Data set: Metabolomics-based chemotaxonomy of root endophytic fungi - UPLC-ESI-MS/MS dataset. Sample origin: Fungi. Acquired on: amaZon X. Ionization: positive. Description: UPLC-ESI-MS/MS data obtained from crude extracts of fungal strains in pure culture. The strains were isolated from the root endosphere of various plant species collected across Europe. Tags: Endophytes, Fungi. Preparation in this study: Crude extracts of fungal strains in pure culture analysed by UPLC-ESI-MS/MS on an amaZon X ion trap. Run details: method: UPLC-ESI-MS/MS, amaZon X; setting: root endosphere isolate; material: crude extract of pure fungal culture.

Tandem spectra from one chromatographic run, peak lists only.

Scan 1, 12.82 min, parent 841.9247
365.063 27
366.070 3
377.113 6
421.103 2
425.061 8
439.085 15
440.086 5
443.080 3
481.167 3
495.118 8
496.146 3
497.223 3
498.246 5
499.198 13
527.264 3
537.262 3
540.243 3
554.217 14
555.319 3
567.260 22
568.313 8
655.381 5
713.461 100
714.419 65
715.429 21
716.444 5
731.414 59
732.411 21
742.396 3
771.545 2
793.503 14
794.492 8
795.518 3
797.462 3
823.471 20
824.474 12

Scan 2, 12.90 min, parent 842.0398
349.082 4
365.042 26
366.048 8
377.042 7
424.132 4
424.986 4
439.055 19
465.146 5
469.154 4
495.155 6
498.230 10
499.146 15
500.204 6
513.178 3
515.052 4
527.260 6
554.190 8
555.275 5
567.262 21
568.278 7
713.431 100
714.415 70
715.431 16
716.483 5
731.427 50
732.401 26
771.611 6
780.599 4
781.489 3
793.547 14
794.450 9
795.539 6
797.462 4
822.518 6
823.570 25
824.487 18

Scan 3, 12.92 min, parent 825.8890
347.035 10
349.025 80
350.019 9
351.129 15
361.047 27
423.069 13
425.029 10
440.985 7
443.098 41
444.112 10
459.047 8
499.143 100
500.140 25
515.192 13
516.169 6
527.211 7
541.261 10
543.248 10
571.300 12
600.376 5
711.336 8
755.743 7
759.509 6
775.516 10
776.366 6
777.462 82
778.515 48
779.488 22
793.513 9
804.500 8
806.355 7
806.613 12
806.739 5
807.542 43
808.562 15
818.289 8

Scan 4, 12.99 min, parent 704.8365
232.014 18
232.977 4
249.987 6
350.056 96
351.064 22
352.070 3
368.047 13
477.119 22
478.131 6
495.233 3
503.259 2
563.458 2
577.255 100
578.233 20
579.302 4
590.300 2
591.299 2
684.394 4
684.619 4
686.496 2

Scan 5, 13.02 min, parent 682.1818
210.052 100
228.017 39
241.990 10
296.167 47
304.022 10
326.303 10
341.251 22
352.169 11
355.116 19
382.242 11
425.272 16
455.095 23
475.224 11
476.348 12
533.238 15
555.241 38
556.235 14
600.209 11
603.378 11
608.982 12
613.217 11
617.323 12
617.651 10
622.460 18
627.407 18
635.138 10
637.485 10
646.372 16
647.434 13
654.414 11
657.959 12
662.398 24
662.552 14
663.507 57
664.589 24
679.373 17

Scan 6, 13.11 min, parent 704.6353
232.032 17
233.042 5
250.014 3
309.205 2
317.050 5
350.048 100
351.038 15
364.105 7
368.046 8
368.991 3
447.107 3
477.119 18
478.122 7
517.235 2
521.272 5
521.827 6
522.248 3
522.836 5
523.267 3
563.389 6
577.244 85
578.265 21
587.326 2
615.333 7
639.429 2
656.390 3
667.362 3
668.396 4
683.458 5
684.484 14
685.458 14
686.568 10
687.567 5
688.573 3
701.342 3
702.469 2

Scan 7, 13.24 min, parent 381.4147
130.075 4
135.085 16
155.113 5
195.033 30
240.147 7
247.018 2
250.085 6
276.272 12
285.053 6
296.084 9
296.281 2
308.271 10
322.084 13
323.049 2
324.084 10
324.286 8
335.772 8
338.898 7
339.898 9
346.054 9
348.177 3
351.022 9
352.177 5
362.169 100
362.973 27
363.237 41
364.166 40

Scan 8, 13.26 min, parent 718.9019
210.074 2
224.051 3
232.047 12
245.997 10
247.063 3
250.028 3
350.081 30
351.031 5
364.047 87
365.020 18
366.000 3
368.037 8
382.069 6
423.158 2
477.117 9
491.150 21
492.199 6
575.511 4
577.509 3
591.273 100
592.298 26
593.262 6
698.354 2
699.455 3

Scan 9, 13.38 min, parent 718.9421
232.029 14
246.024 9
268.029 4
350.042 46
351.046 8
364.072 73
365.063 16
365.993 4
367.968 3
382.091 6
423.236 5
477.130 8
491.191 17
509.212 3
549.203 3
575.408 20
576.467 15
577.464 10
578.399 4
579.251 4
583.218 4
589.351 4
591.290 100
592.348 24
593.249 5
605.276 3
631.295 5
640.265 3
674.480 4
690.515 4
698.394 3
699.180 3
699.486 4
700.384 4
701.443 22
702.487 4

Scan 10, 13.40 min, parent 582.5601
208.904 3
242.890 12
257.961 5
285.924 100
286.872 23
296.261 9
297.066 3
311.145 3
326.181 6
366.241 3
422.038 4
436.946 3
438.087 3
439.124 8
451.272 3
453.113 8
492.241 3
494.066 4
499.368 3
512.462 4
522.493 6
535.185 4
536.162 3
546.311 6
547.805 3
548.265 3
549.326 3
562.283 6
562.539 14
563.025 5
563.292 7
563.636 8
564.398 17
565.374 9
574.136 3
579.543 3

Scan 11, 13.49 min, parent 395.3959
131.022 5
150.928 5
156.053 4
197.042 6
201.168 4
203.241 4
214.960 3
226.993 7
251.071 16
255.051 8
267.111 6
269.093 20
278.990 6
290.928 3
293.090 14
294.022 6
294.191 5
295.062 7
296.146 36
307.021 17
310.085 4
311.090 45
312.105 8
313.036 4
314.053 4
322.069 7
325.095 6
335.106 12
353.029 5
360.303 4
366.170 10
367.241 8
370.866 4
376.151 46
377.173 85
378.136 100

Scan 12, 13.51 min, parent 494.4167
178.937 7
270.159 4
271.081 3
295.769 4
296.196 100
297.197 22
310.228 12
311.121 5
313.178 2
324.236 9
338.315 3
341.147 2
375.084 3
406.211 4
409.993 2
417.147 3
420.205 3
420.465 3
422.179 5
423.356 3
449.164 5
452.123 3
462.144 6
472.026 3
474.348 6
475.086 2
475.286 5
476.353 10
477.253 8
478.132 5

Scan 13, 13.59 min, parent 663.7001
294.182 9
296.249 49
297.279 7
322.127 2
332.215 22
333.223 3
336.018 16
350.233 34
351.312 5
365.242 3
368.229 100
369.188 21
449.087 3
489.261 3
495.086 2
523.369 6
549.192 15
550.178 3
551.214 8
574.602 2
607.360 7
608.274 2
643.475 6
645.514 4
646.404 4
646.616 2
660.403 3

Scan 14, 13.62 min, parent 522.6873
180.992 5
268.095 5
270.167 65
271.235 16
296.208 47
297.253 13
298.234 100
299.271 23
300.240 5
310.264 3
311.028 5
314.195 3
316.959 5
348.991 5
402.142 5
410.116 8
420.121 12
440.825 5
442.191 3
447.240 3
448.337 3
451.772 5
452.214 3
460.308 5
461.105 5
464.069 5
475.071 11
478.242 3
480.982 4
481.412 4
481.988 12
501.651 3
502.319 13
503.233 5
504.310 15
505.292 19

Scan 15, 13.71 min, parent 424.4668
296.245 7
338.278 2
350.219 13
351.238 5
360.252 5
378.257 3
388.246 3
396.262 6
406.232 100
407.197 26

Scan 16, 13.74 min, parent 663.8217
218.140 14
235.984 7
269.118 7
296.211 23
336.035 100
336.952 16
337.974 7
350.150 10
354.087 14
366.126 9
367.041 11
368.181 46
369.085 7
369.280 8
405.014 10
407.035 7
449.070 36
474.208 7
478.061 11
489.245 31
495.111 22
507.242 9
523.384 36
535.354 7
549.179 90
550.197 39
551.187 35
552.206 20
607.334 48
608.254 13
627.459 13
643.479 7
644.436 12
645.416 34
646.388 10
661.567 13

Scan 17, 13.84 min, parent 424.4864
128.047 3
154.012 3
296.191 7
350.270 12
351.322 3
360.193 8
396.233 6
404.248 5
405.244 2
406.188 100
407.165 24
408.186 4

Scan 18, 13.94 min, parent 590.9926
294.231 34
295.224 8
296.185 20
297.133 2
310.222 4
312.194 100
313.197 23
324.289 2
334.159 3
338.232 41
339.226 12
571.542 2
572.600 37
573.637 15
574.560 5

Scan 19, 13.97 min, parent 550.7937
194.942 6
199.991 3
292.241 4
296.198 35
297.230 3
298.215 100
299.181 21
322.264 3
355.022 3
362.112 3
364.241 3
366.209 3
378.133 3
392.938 7
404.046 3
405.108 6
406.028 4
410.147 4
419.166 4
421.179 5
422.241 3
425.104 4
490.323 3
493.239 5
500.042 5
503.072 3
505.076 3
506.156 4
508.584 3
521.198 3
530.319 19
531.358 18
532.137 8
532.394 3
533.192 5
540.053 6

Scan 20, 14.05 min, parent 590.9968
268.263 2
294.203 34
295.112 8
296.236 22
297.200 3
310.142 7
312.220 100
313.193 27
324.117 2
338.205 47
339.232 15
343.053 2
348.164 2
352.293 4
395.116 2
431.143 3
546.356 4
562.622 5
570.399 5
572.571 38
573.579 20
574.295 2
574.637 3
589.274 3

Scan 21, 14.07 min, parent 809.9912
345.127 3
407.099 3
425.052 17
426.110 5
443.085 66
444.048 14
451.117 4
452.022 2
499.151 100
500.131 30
761.497 96
762.520 49
763.452 11
792.523 3

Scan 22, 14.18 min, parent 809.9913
346.114 3
346.993 5
359.084 2
409.110 11
425.082 24
425.966 3
428.213 4
443.059 63
444.043 12
452.115 5
474.210 5
483.077 7
497.160 2
499.144 100
500.199 24
508.366 3
527.333 5
604.370 3
626.283 2
636.085 3
663.459 2
679.460 7
720.616 3
727.241 2
761.511 84
762.484 55
763.489 16
764.928 2
778.933 4
779.523 2
780.491 3
791.772 4
799.491 5

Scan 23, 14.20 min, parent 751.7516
256.991 7
273.064 6
293.100 7
296.201 6
349.124 5
365.112 6
367.092 61
368.106 7
395.053 5
479.268 7
497.200 8
521.053 5
523.616 5
526.990 5
534.178 5
570.432 6
576.412 5
577.329 5
595.412 7
639.928 8
658.443 8
668.328 52
669.293 17
669.489 7
670.414 9
676.432 5
681.596 8
697.461 5
709.350 100
710.380 51
711.409 18
715.492 5
733.487 37
734.116 9
734.534 13
749.644 11

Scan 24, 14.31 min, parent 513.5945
176.940 30
213.960 16
220.989 12
226.928 13
229.910 13
256.159 14
268.991 21
270.928 16
283.128 14
284.046 17
284.933 20
314.897 12
327.018 75
327.198 18
327.947 12
362.097 18
366.091 20
381.091 13
403.428 15
411.214 22
423.272 23
424.180 19
428.022 19
440.301 33
444.144 32
467.112 17
468.091 18
469.224 12
475.961 15
476.151 15
493.294 22
494.187 32
494.302 15
494.558 21
495.244 100
497.269 24

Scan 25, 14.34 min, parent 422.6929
126.147 4
141.981 3
239.059 2
294.200 4
296.218 11
306.085 2
322.307 6
324.171 100
325.174 30
338.250 13
339.334 3
387.165 2
393.278 3
394.192 9
395.239 4
402.148 7
403.211 8
404.188 30
405.213 7
406.223 13

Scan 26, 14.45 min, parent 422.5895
195.065 2
296.277 14
297.152 2
322.213 5
324.166 100
325.145 18
338.150 6
348.159 3
376.282 4
386.285 4
387.218 3
394.355 9
395.162 3
402.270 3
403.400 2
404.223 39
405.246 13

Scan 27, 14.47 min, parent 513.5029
218.022 17
239.120 8
256.098 11
278.928 7
283.091 16
296.131 7
325.022 7
327.036 100
328.116 7
367.080 11
368.069 10
370.116 19
372.242 16
385.209 7
386.303 8
390.334 7
394.305 11
400.146 8
416.271 10
419.230 10
424.040 25
440.034 21
441.265 14
442.928 7
449.366 17
453.428 11
465.345 12
466.197 10
479.233 22
486.960 10
494.293 11
495.208 38
496.095 38
497.024 9
508.334 10
511.247 8

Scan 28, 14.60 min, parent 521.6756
160.084 32
175.026 23
197.960 20
200.928 19
240.178 35
277.053 45
296.184 100
297.150 36
298.020 22
325.210 21
332.928 29
366.236 50
378.709 29
392.055 21
394.162 31
404.428 19
417.991 20
421.087 23
422.146 58
422.354 25
433.116 22
434.129 56
451.465 19
453.183 38
459.179 29
474.322 55
476.341 35
480.276 37
491.209 20
501.184 29
501.341 21
502.053 24
503.147 32
504.191 44
505.391 22
519.272 21

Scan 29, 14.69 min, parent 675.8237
218.021 16
219.084 6
280.960 6
284.920 10
336.008 68
337.017 9
338.231 8
350.015 18
354.048 8
379.867 9
388.914 48
389.113 9
390.039 6
391.959 7
418.973 100
419.975 10
463.039 9
481.116 6
489.239 6
521.397 5
541.203 80
542.335 23
549.297 20
550.322 8
561.256 8
563.205 47
564.088 8
577.366 6
591.334 5
613.366 6
629.171 5
645.184 6
656.451 8
657.325 30
657.416 5
658.353 13

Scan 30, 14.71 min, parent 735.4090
328.991 5
340.178 4
384.744 4
385.096 22
386.149 15
397.117 4
501.213 85
501.749 7
502.263 38
503.100 11
503.296 4
515.120 5
517.276 10
518.158 4
519.201 79
520.142 32
521.278 13
523.240 5
532.799 3
533.196 11
534.201 11
590.647 4
595.960 6
636.380 11
637.428 5
639.428 5
652.658 4
652.994 25
653.337 67
653.877 6
654.326 100
655.292 24
657.429 4
664.303 4
676.334 4
732.614 7

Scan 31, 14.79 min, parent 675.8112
217.993 10
231.970 10
316.981 6
335.059 10
335.957 100
336.924 8
350.074 44
351.012 5
352.143 7
353.911 8
390.954 5
418.086 5
419.059 10
420.013 8
437.090 8
449.143 16
460.057 10
463.083 18
464.332 8
481.155 5
489.177 6
501.195 18
535.272 7
541.152 11
543.332 9
549.116 33
550.118 11
555.313 7
563.222 53
564.275 20
586.357 7
602.397 5
629.672 10
655.481 9
656.387 22
657.297 12

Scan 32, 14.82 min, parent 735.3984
269.271 3
276.178 5
310.058 3
338.303 3
382.991 3
386.086 7
387.054 3
395.112 3
435.865 3
441.110 3
446.053 3
501.687 3
519.204 11
520.201 14
521.178 4
532.305 3
541.189 6
544.209 5
567.235 3
582.459 3
617.397 3
631.556 4
636.334 6
653.122 5
654.014 9
654.363 100
655.359 16
667.600 8
676.021 3
682.742 4
687.304 3
687.526 5
688.029 3
689.460 3
716.529 4
724.209 3

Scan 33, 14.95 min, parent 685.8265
196.053 6
196.991 7
209.928 12
282.084 13
299.092 13
322.334 11
435.054 6
444.652 7
454.302 8
515.210 7
557.392 3
593.298 3
597.183 6
599.366 13
605.397 5
631.178 27
640.355 100
641.365 11
650.522 16
652.998 11
655.460 12
664.366 24
665.386 23
666.213 5
667.584 6
668.295 77
668.548 13
669.130 43
669.413 15
670.496 12
683.520 5

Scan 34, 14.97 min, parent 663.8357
495.156 31
496.164 20
551.255 97
552.225 36
607.320 100
608.303 28

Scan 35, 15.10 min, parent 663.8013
495.176 38
496.147 20
551.228 88
552.233 35
607.338 100
608.259 28

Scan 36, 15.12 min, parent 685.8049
298.959 10
347.084 9
378.022 40
388.741 18
412.115 13
422.115 9
426.024 27
449.116 21
515.555 32
528.241 12
532.557 22
558.116 24
571.179 18
572.209 16
586.616 18
611.365 10
617.334 18
627.146 12
634.346 21
634.569 15
635.384 14
640.358 100
641.086 32
664.523 19
665.284 20
666.397 10
666.620 9
668.080 49
668.310 66
669.222 56
680.315 17
681.553 12
682.490 19
683.243 26
683.417 8
683.778 9

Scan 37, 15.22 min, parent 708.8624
551.300 6
552.280 3
607.371 40
608.328 20
663.402 100
664.356 32

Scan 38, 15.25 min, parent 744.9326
551.244 2
574.806 3
607.338 12
608.243 7
609.276 3
610.380 2
615.355 2
638.369 2
663.423 100
664.418 42
665.382 8
723.640 3

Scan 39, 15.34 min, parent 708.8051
551.249 5
552.315 7
607.359 44
608.330 15
663.417 100
664.401 39

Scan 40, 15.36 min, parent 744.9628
265.147 2
378.032 3
433.959 2
438.938 4
448.803 2
460.053 4
463.157 3
464.084 5
487.296 3
512.241 2
551.170 2
570.224 2
577.335 6
591.428 3
596.397 3
607.325 30
608.302 7
615.264 3
618.428 2
644.493 3
653.709 2
663.412 100
664.413 40
665.063 5
665.404 3
665.592 3
675.482 3
689.179 2
699.524 4
705.554 8
724.165 3
724.643 2
726.366 3
727.507 7
